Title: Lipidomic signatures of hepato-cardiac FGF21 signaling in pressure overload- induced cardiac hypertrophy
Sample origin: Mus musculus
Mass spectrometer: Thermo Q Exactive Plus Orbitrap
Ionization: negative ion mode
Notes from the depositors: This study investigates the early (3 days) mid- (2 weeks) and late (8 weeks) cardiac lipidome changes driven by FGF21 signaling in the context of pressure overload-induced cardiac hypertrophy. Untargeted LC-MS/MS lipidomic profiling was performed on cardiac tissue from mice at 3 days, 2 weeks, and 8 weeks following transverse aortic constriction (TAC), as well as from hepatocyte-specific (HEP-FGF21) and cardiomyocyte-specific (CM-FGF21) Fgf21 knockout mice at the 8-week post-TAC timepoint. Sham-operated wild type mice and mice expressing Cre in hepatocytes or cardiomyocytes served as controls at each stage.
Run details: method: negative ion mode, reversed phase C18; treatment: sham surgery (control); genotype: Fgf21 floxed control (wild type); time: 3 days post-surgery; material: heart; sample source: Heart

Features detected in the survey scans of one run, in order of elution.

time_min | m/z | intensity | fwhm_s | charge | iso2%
2.01 | 154.9914 | 7.9e4 | 22 | - | -
2.01 | 511.0402 | 7.9e4 | 10 | - | -
2.01 | 401.0060 | 7.8e4 | 24 | - | -
2.01 | 545.0258 | 6.4e4 | 10 | - | -
2.01 | 661.0321 | 6.3e4 | 9 | - | -
2.02 | 429.1958 | 1.5e5 | 5 | - | -
2.02 | 212.9974 | 1.1e5 | 16 | - | -
2.02 | 337.0301 | 9.6e4 | 9 | - | -
2.02 | 387.0270 | 9.5e4 | 15 | - | -
2.02 | 433.0121 | 8.1e4 | 20 | - | -
2.02 | 501.1548 | 7.5e4 | 5 | - | -
2.02 | 230.9881 | 7.2e4 | 4 | - | -
2.02 | 463.0229 | 7.1e4 | 35 | - | -
2.02 | 609.0385 | 6.7e4 | 23 | - | -
2.03 | 226.9945 | 1.5e5 | 23 | - | -
2.03 | 291.0075 | 1.3e5 | 23 | - | -
2.03 | 383.0156 | 8.7e4 | 24 | - | -
2.03 | 437.0235 | 8.2e4 | 22 | - | -
2.03 | 257.0054 | 8.2e4 | 24 | - | -
2.03 | 303.0076 | 7.5e4 | 23 | - | -
2.03 | 289.0120 | 6.9e4 | 27 | - | -
2.03 | 297.1630 | 6.6e4 | 5 | - | -
2.03 | 277.0109 | 6.6e4 | 12 | - | -
2.03 | 615.0466 | 6.5e4 | 8 | - | -
2.03 | 413.0262 | 6.5e4 | 24 | - | -
2.04 | 192.9885 | 8.8e4 | 26 | - | -
2.04 | 162.9977 | 8.5e4 | 10 | - | -
2.04 | 369.0361 | 7.9e4 | 9 | - | -
2.04 | 487.0209 | 7.4e4 | 27 | - | -
2.04 | 308.9982 | 7.3e4 | 28 | - | -
2.04 | 479.0341 | 7.2e4 | 25 | - | -
2.05 | 373.0111 | 1.2e5 | 22 | - | -
2.05 | 465.0182 | 8.2e4 | 24 | - | -
2.05 | 419.0332 | 7.7e4 | 23 | - | -
2.05 | 255.0263 | 7.1e4 | 23 | - | -
2.05 | 223.0195 | 6.4e4 | 23 | - | -
2.05 | 193.0862 | 6.3e4 | 9 | - | -
2.05 | 433.0486 | 6.3e4 | 9 | - | -
2.07 | 403.1588 | 1.9e5 | 6 | - | -
2.07 | 368.9998 | 7.6e4 | 24 | - | -
